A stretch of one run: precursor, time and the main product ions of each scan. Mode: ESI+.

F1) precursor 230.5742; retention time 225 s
mass | I
:--- | :---
77.0396 | 57
95.0505 | 112
105.0350 | 999
106.0386 | 85
149.0610 | 538
150.0646 | 81
160.9925 | 71
179.0036 | 216
197.0140 | 365
215.0247 | 498

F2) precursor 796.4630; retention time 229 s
mass | I
:--- | :---
89.0606 | 253
99.0451 | 81
133.0872 | 532
145.0509 | 999
177.1137 | 229
189.0779 | 173
233.1044 | 257
277.1313 | 191
761.4232 | 68
796.4631 | 296

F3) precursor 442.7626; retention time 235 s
mass | I
:--- | :---
89.0609 | 270
99.0459 | 161
101.0243 | 87
102.0690 | 87
124.0822 | 74
133.0875 | 304
145.0511 | 999
146.0545 | 58
177.1142 | 128
233.0813 | 113

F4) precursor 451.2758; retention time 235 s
mass | I
:--- | :---
89.0611 | 322
99.0453 | 150
101.0251 | 81
102.0690 | 85
124.0820 | 63
133.0876 | 396
145.0511 | 999
174.0749 | 82
177.1141 | 184
196.0875 | 84

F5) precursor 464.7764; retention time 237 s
mass | I
:--- | :---
73.0297 | 49
89.0609 | 312
99.0452 | 158
101.0244 | 79
102.0694 | 86
124.0828 | 78
133.0875 | 343
145.0514 | 999
146.0548 | 63
177.1139 | 144

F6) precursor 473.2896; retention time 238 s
mass | I
:--- | :---
89.0607 | 298
99.0452 | 144
101.0244 | 77
102.0693 | 94
124.0824 | 65
133.0874 | 411
145.0513 | 999
174.0751 | 88
177.1148 | 208
196.0884 | 67

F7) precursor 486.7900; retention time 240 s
mass | I
:--- | :---
80.0559 | 48
89.0609 | 257
99.0449 | 134
101.0243 | 64
102.0692 | 86
124.0825 | 88
133.0875 | 360
145.0513 | 999
146.0548 | 77
177.1142 | 161

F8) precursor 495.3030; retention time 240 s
mass | I
:--- | :---
89.0609 | 312
99.0451 | 130
102.0691 | 86
124.0826 | 87
133.0875 | 480
144.0789 | 72
145.0514 | 999
146.0548 | 71
174.0749 | 71
177.1143 | 240

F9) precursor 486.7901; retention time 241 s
mass | I
:--- | :---
73.0301 | 49
89.0610 | 300
99.0451 | 161
101.0246 | 77
102.0688 | 86
124.0822 | 81
133.0876 | 358
145.0514 | 999
146.0547 | 74
177.1148 | 145

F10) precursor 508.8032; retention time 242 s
mass | I
:--- | :---
89.0609 | 300
99.0454 | 131
101.0245 | 67
102.0690 | 98
124.0825 | 84
133.0875 | 383
145.0514 | 999
146.0546 | 73
177.1141 | 157
233.1049 | 54

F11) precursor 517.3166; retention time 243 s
mass | I
:--- | :---
89.0610 | 288
99.0453 | 107
102.0691 | 82
124.0823 | 80
133.0875 | 481
144.0791 | 73
145.0513 | 999
177.1142 | 246
221.1408 | 69
233.1046 | 65

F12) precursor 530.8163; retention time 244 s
mass | I
:--- | :---
89.0610 | 286
99.0451 | 123
101.0245 | 58
102.0693 | 84
124.0824 | 103
133.0876 | 463
145.0513 | 999
146.0544 | 70
177.1142 | 199
233.1049 | 70

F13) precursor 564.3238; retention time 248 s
mass | I
:--- | :---
89.0612 | 293
99.0456 | 92
102.0693 | 77
124.0827 | 84
133.0879 | 496
144.0794 | 94
145.0518 | 999
146.0554 | 76
177.1148 | 245
233.1051 | 68

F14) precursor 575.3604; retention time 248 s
mass | I
:--- | :---
89.0611 | 295
99.0458 | 108
124.0829 | 89
133.0880 | 529
145.0517 | 999
146.0553 | 82
177.1149 | 272
189.0783 | 61
221.1424 | 60
233.1057 | 99

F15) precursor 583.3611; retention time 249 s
mass | I
:--- | :---
89.0616 | 306
99.0459 | 79
124.0835 | 95
133.0886 | 571
144.0798 | 100
145.0524 | 999
155.1026 | 86
177.1158 | 316
221.1430 | 93
233.1064 | 88

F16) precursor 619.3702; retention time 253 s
mass | I
:--- | :---
89.0589 | 301
102.0664 | 85
124.0794 | 99
133.0844 | 554
145.0478 | 999
155.0978 | 84
177.1099 | 302
221.1358 | 85
233.0989 | 96
539.9993 | 99

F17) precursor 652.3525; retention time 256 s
mass | I
:--- | :---
89.0578 | 284
124.0778 | 102
133.0827 | 577
144.0737 | 113
145.0460 | 999
155.0954 | 82
166.0863 | 82
177.1079 | 305
221.1330 | 91
233.0963 | 101

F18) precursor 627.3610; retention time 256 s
mass | I
:--- | :---
87.0427 | 107
89.0575 | 579
99.0416 | 96
102.0655 | 190
124.0778 | 157
133.0826 | 843
145.0459 | 999
146.0905 | 98
177.1083 | 386
624.0193 | 117

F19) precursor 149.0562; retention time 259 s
mass | I
:--- | :---
77.0366 | 238
95.0474 | 261
105.0328 | 999
106.0355 | 135
149.0564 | 178

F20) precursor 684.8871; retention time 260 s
mass | I
:--- | :---
89.0578 | 361
99.0420 | 77
102.0655 | 104
124.0778 | 132
133.0831 | 676
145.0462 | 999
155.0964 | 85
177.1083 | 320
221.1329 | 88
233.0976 | 99

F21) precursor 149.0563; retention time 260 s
mass | I
:--- | :---
77.0375 | 218
95.0468 | 296
105.0322 | 999
106.0364 | 66
149.0566 | 151

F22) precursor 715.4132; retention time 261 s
mass | I
:--- | :---
89.0578 | 296
124.0780 | 102
133.0828 | 611
144.0739 | 117
145.0462 | 999
155.0963 | 94
166.0871 | 85
177.1083 | 366
221.1332 | 128
233.0967 | 116

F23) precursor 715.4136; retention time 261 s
mass | I
:--- | :---
89.0580 | 343
124.0778 | 87
133.0828 | 567
144.0737 | 97
145.0462 | 999
146.0907 | 73
155.0959 | 92
177.1082 | 327
221.1336 | 98
233.0966 | 102

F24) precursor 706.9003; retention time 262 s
mass | I
:--- | :---
87.0421 | 76
89.0577 | 359
102.0652 | 81
124.0778 | 106
133.0826 | 699
145.0460 | 999
155.0957 | 92
177.1076 | 353
221.1335 | 115
233.0961 | 109

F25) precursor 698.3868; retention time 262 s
mass | I
:--- | :---
89.0577 | 537
99.0414 | 130
102.0654 | 244
124.0778 | 287
133.0828 | 888
145.0459 | 999
146.0900 | 161
155.0957 | 149
177.1084 | 373
221.1338 | 113

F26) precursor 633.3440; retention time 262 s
mass | I
:--- | :---
89.0578 | 90
99.0419 | 60
124.0782 | 64
133.0831 | 178
145.0461 | 999
146.0493 | 54
177.1082 | 97
189.0711 | 58
233.0966 | 101
277.1214 | 57

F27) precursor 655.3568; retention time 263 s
mass | I
:--- | :---
89.0579 | 107
99.0420 | 61
124.0780 | 51
133.0826 | 166
145.0461 | 999
146.0496 | 74
177.1085 | 110
189.0712 | 66
233.0964 | 110
277.1223 | 65

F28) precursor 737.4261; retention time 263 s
mass | I
:--- | :---
89.0579 | 358
102.0653 | 99
124.0776 | 125
133.0826 | 703
144.0743 | 101
145.0460 | 999
146.0901 | 97
177.1081 | 356
221.1331 | 142
233.0960 | 102

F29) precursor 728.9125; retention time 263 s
mass | I
:--- | :---
87.0414 | 121
89.0581 | 506
124.0783 | 134
133.0831 | 942
145.0461 | 999
146.0904 | 92
155.0967 | 102
177.1083 | 411
221.1337 | 172
233.0954 | 120

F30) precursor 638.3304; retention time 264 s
mass | I
:--- | :---
80.0529 | 80
89.0579 | 171
99.0421 | 88
102.0657 | 181
124.0776 | 218
133.0827 | 347
145.0462 | 999
146.0483 | 75
146.0906 | 138
177.1086 | 129

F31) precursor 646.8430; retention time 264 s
mass | I
:--- | :---
89.0578 | 146
99.0419 | 92
124.0773 | 87
133.0829 | 228
145.0461 | 999
149.0565 | 128
177.1081 | 131
189.0716 | 68
233.0961 | 133
337.0974 | 482

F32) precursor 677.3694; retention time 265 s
mass | I
:--- | :---
89.0579 | 106
99.0419 | 61
133.0827 | 175
145.0462 | 999
146.0498 | 63
177.1083 | 104
189.0712 | 66
233.0970 | 101
277.1225 | 59
365.1277 | 65

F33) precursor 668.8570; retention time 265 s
mass | I
:--- | :---
89.0577 | 114
99.0422 | 63
124.0779 | 77
133.0826 | 174
145.0462 | 999
146.0494 | 72
177.1077 | 122
189.0708 | 76
233.0967 | 80
277.1222 | 77

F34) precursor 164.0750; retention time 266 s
mass | I
:--- | :---
77.0370 | 219
95.0472 | 297
105.0326 | 999
106.0360 | 86

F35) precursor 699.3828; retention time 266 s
mass | I
:--- | :---
89.0576 | 115
124.0787 | 60
133.0829 | 177
145.0462 | 999
146.0497 | 69
146.0911 | 45
177.1087 | 123
189.0712 | 83
233.0964 | 98
277.1221 | 81

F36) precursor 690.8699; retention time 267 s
mass | I
:--- | :---
89.0575 | 131
99.0419 | 92
133.0830 | 313
145.0461 | 999
146.0503 | 69
146.0913 | 66
177.1088 | 150
189.0724 | 60
233.0969 | 108
277.1228 | 68

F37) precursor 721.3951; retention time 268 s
mass | I
:--- | :---
89.0576 | 107
99.0420 | 70
133.0825 | 193
145.0462 | 999
146.0493 | 58
146.0903 | 63
177.1083 | 119
189.0711 | 89
233.0968 | 134
277.1219 | 88

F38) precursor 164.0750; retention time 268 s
mass | I
:--- | :---
77.0373 | 178
95.0474 | 254
105.0321 | 999
106.0347 | 65

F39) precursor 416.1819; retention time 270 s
mass | I
:--- | :---
89.0567 | 60
105.0310 | 209
133.0976 | 42
149.0566 | 999
150.0585 | 117
193.0818 | 47
233.0997 | 44
296.0924 | 53
321.2259 | 40

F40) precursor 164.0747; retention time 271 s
mass | I
:--- | :---
77.0372 | 189
95.0470 | 270
105.0322 | 999
106.0359 | 81

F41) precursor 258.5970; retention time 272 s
mass | I
:--- | :---
105.0311 | 999
106.0341 | 96
160.9867 | 77
163.0715 | 392
164.0746 | 53
178.9973 | 170
197.0073 | 296
215.0175 | 434

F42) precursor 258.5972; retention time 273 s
mass | I
:--- | :---
95.0472 | 42
105.0312 | 999
106.0346 | 96
160.9881 | 58
163.0716 | 362
164.0746 | 44
178.9974 | 145
197.0075 | 260
215.0178 | 373

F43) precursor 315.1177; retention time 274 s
mass | I
:--- | :---
85.0272 | 48
105.0310 | 374
149.0560 | 999
150.0596 | 98
209.0543 | 138

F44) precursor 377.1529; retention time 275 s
mass | I
:--- | :---
105.0308 | 314
178.9976 | 165
191.0540 | 88
197.0070 | 276
197.0794 | 97
209.0630 | 102
215.0183 | 466
258.0955 | 999
295.0784 | 230
313.0893 | 307

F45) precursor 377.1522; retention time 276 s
mass | I
:--- | :---
105.0308 | 200
178.9974 | 214
191.0550 | 113
197.0073 | 372
197.0785 | 211
206.0830 | 118
215.0172 | 595
258.0951 | 999
295.0779 | 483
313.0877 | 243

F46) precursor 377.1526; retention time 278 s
mass | I
:--- | :---
105.0310 | 294
178.9973 | 254
191.0540 | 128
197.0073 | 498
197.0781 | 235
209.0632 | 147
215.0174 | 763
258.0953 | 999
295.0779 | 581
313.0879 | 324

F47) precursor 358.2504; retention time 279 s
mass | I
:--- | :---
81.0686 | 450
85.0266 | 86
95.0834 | 895
137.1291 | 999
138.1327 | 89
144.0984 | 184
155.1395 | 573
163.0717 | 90
299.1764 | 81
358.2504 | 838

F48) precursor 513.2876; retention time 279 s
mass | I
:--- | :---
85.0263 | 229
119.0825 | 86
130.0833 | 172
133.0976 | 95
144.0991 | 248
189.1591 | 108
253.1875 | 119
274.1047 | 74
333.1984 | 201
513.2874 | 999

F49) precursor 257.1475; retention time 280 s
mass | I
:--- | :---
85.0269 | 162
105.0310 | 999
105.0674 | 87
106.0342 | 92
144.0974 | 93
162.1082 | 174
163.0715 | 475
178.9974 | 124
197.0081 | 221
215.0170 | 265

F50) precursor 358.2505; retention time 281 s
mass | I
:--- | :---
81.0683 | 371
85.0269 | 127
95.0836 | 952
96.0863 | 75
105.0307 | 314
137.1291 | 999
144.0988 | 190
155.1393 | 499
163.0717 | 454
358.2510 | 758

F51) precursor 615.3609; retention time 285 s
mass | I
:--- | :---
129.0878 | 85
141.0128 | 61
253.1904 | 79
299.1346 | 82
349.2815 | 94
367.2912 | 160
385.3012 | 999
386.3054 | 282
403.3128 | 235
404.3160 | 77

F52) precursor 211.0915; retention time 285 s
mass | I
:--- | :---
95.0464 | 104
105.0313 | 999
106.0346 | 73
149.0564 | 595

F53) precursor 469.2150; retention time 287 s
mass | I
:--- | :---
81.0670 | 52
157.0989 | 42
159.1127 | 44
233.0736 | 49
235.1638 | 81
253.1898 | 51
259.0879 | 86
261.1042 | 113
371.2490 | 999
372.2535 | 283

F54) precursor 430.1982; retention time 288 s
mass | I
:--- | :---
105.0310 | 141
125.0931 | 237
133.0983 | 170
149.0561 | 999
169.1303 | 198
175.1074 | 234
189.1071 | 144
227.1224 | 206
235.1273 | 510
245.1343 | 260

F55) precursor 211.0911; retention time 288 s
mass | I
:--- | :---
77.0382 | 71
95.0471 | 112
105.0313 | 999
149.0561 | 499

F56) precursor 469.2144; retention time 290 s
mass | I
:--- | :---
81.0681 | 49
121.0990 | 40
157.0977 | 52
233.0726 | 110
235.1647 | 47
259.0862 | 50
261.1029 | 336
262.1088 | 45
371.2496 | 999
372.2520 | 260

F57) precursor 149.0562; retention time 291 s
mass | I
:--- | :---
77.0366 | 340
95.0469 | 519
105.0338 | 999
106.0353 | 117
149.0568 | 183

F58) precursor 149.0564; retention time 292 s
mass | I
:--- | :---
77.0378 | 164
95.0464 | 426
105.0330 | 999
106.0369 | 100
149.0559 | 159

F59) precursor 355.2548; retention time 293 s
mass | I
:--- | :---
85.0261 | 600
95.0835 | 513
133.0982 | 426
135.1139 | 390
137.1288 | 407
145.0979 | 999
157.0974 | 404
159.1140 | 817
161.1284 | 847
197.1490 | 608

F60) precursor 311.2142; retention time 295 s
mass | I
:--- | :---
105.0305 | 401
107.0840 | 104
121.0997 | 68
149.0558 | 999
149.0934 | 69
195.1816 | 77
278.2437 | 70
293.2028 | 113
296.2513 | 89
309.2457 | 216

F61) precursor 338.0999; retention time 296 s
mass | I
:--- | :---
81.0693 | 265
85.0264 | 425
105.0303 | 678
121.0611 | 315
169.0318 | 443
178.1185 | 378
226.1488 | 293
293.2120 | 421
318.1978 | 312
338.0974 | 999

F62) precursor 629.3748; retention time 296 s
mass | I
:--- | :---
141.0140 | 115
255.2049 | 66
363.2957 | 127
381.3061 | 999
382.3095 | 276
399.3166 | 713
400.3190 | 229
417.3274 | 214
557.3359 | 83
575.3406 | 87

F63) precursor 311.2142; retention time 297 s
mass | I
:--- | :---
81.0688 | 79
93.0692 | 96
95.0833 | 85
105.0315 | 457
109.0978 | 72
119.0832 | 73
131.0811 | 66
149.0557 | 999
235.0782 | 58
309.2452 | 122

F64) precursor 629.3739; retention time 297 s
mass | I
:--- | :---
141.0146 | 120
253.1896 | 48
363.2948 | 100
381.3061 | 999
382.3103 | 303
399.3159 | 445
400.3194 | 139
417.3251 | 112
557.3334 | 100
575.3429 | 94

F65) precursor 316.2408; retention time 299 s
mass | I
:--- | :---
85.0267 | 861
105.0308 | 339
144.0976 | 137
149.0562 | 999
150.0595 | 112
155.1384 | 54
257.1689 | 114
316.2408 | 223

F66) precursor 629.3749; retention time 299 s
mass | I
:--- | :---
141.0147 | 125
345.1366 | 138
363.2962 | 105
381.3062 | 999
382.3100 | 306
399.3161 | 310
400.3191 | 109
417.3266 | 71
557.3344 | 75
575.3439 | 78

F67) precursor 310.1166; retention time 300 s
mass | I
:--- | :---
71.0113 | 112
100.0193 | 122
116.0135 | 300
118.0285 | 207
166.9522 | 999
184.9621 | 67

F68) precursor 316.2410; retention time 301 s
mass | I
:--- | :---
85.0267 | 254
105.0309 | 346
149.0560 | 999
150.0589 | 106
316.2431 | 51

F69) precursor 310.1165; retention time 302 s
mass | I
:--- | :---
71.0112 | 125
100.0192 | 124
116.0135 | 316
118.0292 | 211
166.9525 | 999
167.9558 | 44
168.9483 | 45
184.9623 | 79

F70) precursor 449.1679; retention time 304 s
mass | I
:--- | :---
105.0310 | 21
149.0554 | 23
159.1154 | 20
213.1595 | 29
333.0856 | 257
334.0901 | 45
401.2912 | 22
429.2868 | 47
447.2757 | 35
449.1678 | 999

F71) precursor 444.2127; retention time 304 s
mass | I
:--- | :---
105.0308 | 144
145.0463 | 82
149.0558 | 999
150.0591 | 85
159.0601 | 77
163.0723 | 68
193.0811 | 74
233.0724 | 127
247.1412 | 61
429.2949 | 43

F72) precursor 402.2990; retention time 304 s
mass | I
:--- | :---
133.0985 | 553
145.0978 | 730
157.0979 | 483
159.1128 | 807
171.1124 | 416
185.1279 | 535
213.1582 | 507
383.2864 | 868
384.2850 | 464
402.2976 | 999

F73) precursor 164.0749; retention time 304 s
mass | I
:--- | :---
77.0363 | 184
95.0471 | 353
105.0317 | 999
106.0366 | 73

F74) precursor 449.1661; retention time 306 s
mass | I
:--- | :---
121.0610 | 47
133.0611 | 300
149.0208 | 49
149.0563 | 112
229.0640 | 205
271.2004 | 51
333.0852 | 91
429.2906 | 122
447.2537 | 61
449.1682 | 999

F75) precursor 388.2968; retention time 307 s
mass | I
:--- | :---
85.0263 | 999
109.0988 | 61
121.0977 | 113
135.1138 | 88
144.0984 | 194
159.1121 | 82
191.1744 | 99
209.1855 | 60
311.2146 | 321
388.2965 | 955

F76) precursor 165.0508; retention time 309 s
mass | I
:--- | :---
77.0372 | 129
95.0461 | 117
105.0335 | 428
106.0379 | 67
111.0401 | 53
121.0264 | 999
122.0286 | 84
165.0502 | 148

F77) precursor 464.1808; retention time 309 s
mass | I
:--- | :---
105.0310 | 135
149.0199 | 301
149.0563 | 999
150.0599 | 91
193.0811 | 67

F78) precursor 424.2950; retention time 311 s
mass | I
:--- | :---
229.1534 | 46
245.1467 | 47
335.2288 | 135
353.2386 | 355
354.2417 | 83
371.2490 | 999
372.2518 | 252

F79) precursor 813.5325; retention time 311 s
mass | I
:--- | :---
335.2287 | 58
353.2391 | 238
354.2421 | 64
371.2491 | 999
372.2523 | 275
373.2568 | 44

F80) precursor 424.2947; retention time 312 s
mass | I
:--- | :---
159.1130 | 70
213.1580 | 75
245.1470 | 77
335.2287 | 84
353.2387 | 203
355.2543 | 999
356.2571 | 179
371.2488 | 542
372.2523 | 121
373.2621 | 102

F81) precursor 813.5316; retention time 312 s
mass | I
:--- | :---
353.2384 | 48
355.2543 | 999
356.2575 | 196
371.2490 | 204
372.2525 | 47
373.2644 | 628
374.2677 | 117

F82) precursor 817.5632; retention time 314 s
mass | I
:--- | :---
355.2545 | 999
356.2576 | 270
373.2646 | 613
374.2680 | 170

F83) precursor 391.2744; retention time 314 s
mass | I
:--- | :---
119.0818 | 107
133.0985 | 155
145.0974 | 184
147.1130 | 156
159.1130 | 157
161.1283 | 161
199.1432 | 99
213.1585 | 341
355.2545 | 999
356.2577 | 217

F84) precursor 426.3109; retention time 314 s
mass | I
:--- | :---
159.1137 | 57
199.1437 | 50
213.1579 | 85
227.1747 | 44
245.1477 | 72
247.1621 | 45
337.2459 | 52
355.2546 | 999
356.2572 | 264
373.2648 | 92

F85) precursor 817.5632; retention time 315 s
mass | I
:--- | :---
337.2444 | 42
355.2545 | 999
356.2579 | 260
373.2646 | 548
374.2675 | 148

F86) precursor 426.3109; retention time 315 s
mass | I
:--- | :---
159.1144 | 52
199.1441 | 49
213.1592 | 88
227.1738 | 53
242.2054 | 63
245.1464 | 65
337.2441 | 60
355.2543 | 999
356.2581 | 232
373.2647 | 88

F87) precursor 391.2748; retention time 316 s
mass | I
:--- | :---
119.0832 | 152
133.0978 | 159
145.0975 | 181
147.1138 | 143
159.1128 | 195
161.1289 | 181
185.1281 | 131
213.1587 | 356
355.2556 | 999
356.2578 | 217

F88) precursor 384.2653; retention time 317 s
mass | I
:--- | :---
81.0695 | 148
85.0252 | 284
93.0668 | 200
95.0839 | 241
107.0851 | 121
121.0991 | 330
144.0957 | 163
163.1468 | 491
232.1114 | 147
384.2657 | 999

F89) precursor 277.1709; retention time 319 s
mass | I
:--- | :---
81.0674 | 68
93.0678 | 92
95.0842 | 54
105.0301 | 54
105.0649 | 61
107.0846 | 67
257.2593 | 177
274.2691 | 96
275.2694 | 686
277.1709 | 999

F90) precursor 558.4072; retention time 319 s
mass | I
:--- | :---
117.0888 | 999
119.0840 | 290
165.0876 | 376
175.1276 | 707
197.1495 | 253
233.1688 | 416
261.1011 | 304
333.1959 | 237
555.2939 | 699
556.2955 | 371

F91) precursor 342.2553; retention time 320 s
mass | I
:--- | :---
85.0264 | 999
86.0304 | 70
105.0307 | 583
106.0346 | 87
144.0984 | 147
163.0717 | 676
163.1439 | 120
283.1824 | 96
285.1863 | 125
342.2557 | 453

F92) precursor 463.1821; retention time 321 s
mass | I
:--- | :---
95.0805 | 11
149.0560 | 30
157.0951 | 11
165.0880 | 15
227.1266 | 10
233.0717 | 48
347.1021 | 186
348.1019 | 41
461.2769 | 27
463.1825 | 999

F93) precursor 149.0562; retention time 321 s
mass | I
:--- | :---
77.0373 | 169
95.0474 | 228
105.0323 | 999
106.0345 | 113
149.0574 | 144

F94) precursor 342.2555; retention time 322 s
mass | I
:--- | :---
85.0265 | 601
105.0312 | 999
144.0985 | 129
163.0712 | 798
164.0758 | 104
181.1545 | 71
283.1846 | 141
284.1936 | 64
285.1905 | 103
342.2556 | 262

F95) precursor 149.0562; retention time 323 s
mass | I
:--- | :---
77.0370 | 275
95.0470 | 330
105.0334 | 999
106.0358 | 141
149.0561 | 170

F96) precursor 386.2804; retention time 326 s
mass | I
:--- | :---
81.0681 | 125
83.0837 | 96
95.0832 | 584
97.0987 | 72
109.0983 | 520
123.1136 | 156
144.0983 | 167
165.1597 | 280
183.1698 | 319
386.2806 | 999

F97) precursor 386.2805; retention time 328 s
mass | I
:--- | :---
81.0682 | 143
83.0837 | 101
85.0264 | 74
95.0832 | 639
109.0984 | 575
123.1136 | 169
144.0983 | 185
165.1597 | 296
183.1698 | 313
386.2806 | 999

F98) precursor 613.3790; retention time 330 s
mass | I
:--- | :---
127.1082 | 63
141.0147 | 248
201.1597 | 73
215.1743 | 78
255.2047 | 85
365.3117 | 287
366.3151 | 103
383.3218 | 999
384.3237 | 274
399.3133 | 65

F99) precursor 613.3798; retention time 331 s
mass | I
:--- | :---
127.1085 | 78
141.0153 | 231
215.1743 | 81
255.2046 | 129
365.3113 | 336
366.3142 | 122
383.3224 | 999
384.3240 | 304
401.3298 | 71
559.3488 | 75

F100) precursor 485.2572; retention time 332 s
mass | I
:--- | :---
162.1087 | 999
163.1112 | 108
324.1547 | 57
413.2952 | 121
426.1843 | 90

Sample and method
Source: Homo sapiens
Acquired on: maXis
Preparation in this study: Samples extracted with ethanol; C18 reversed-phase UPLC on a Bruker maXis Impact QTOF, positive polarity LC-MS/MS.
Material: feces
Clinical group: healthy late preterm infant
Method: C18 RP-UPLC maXis Impact positive mode
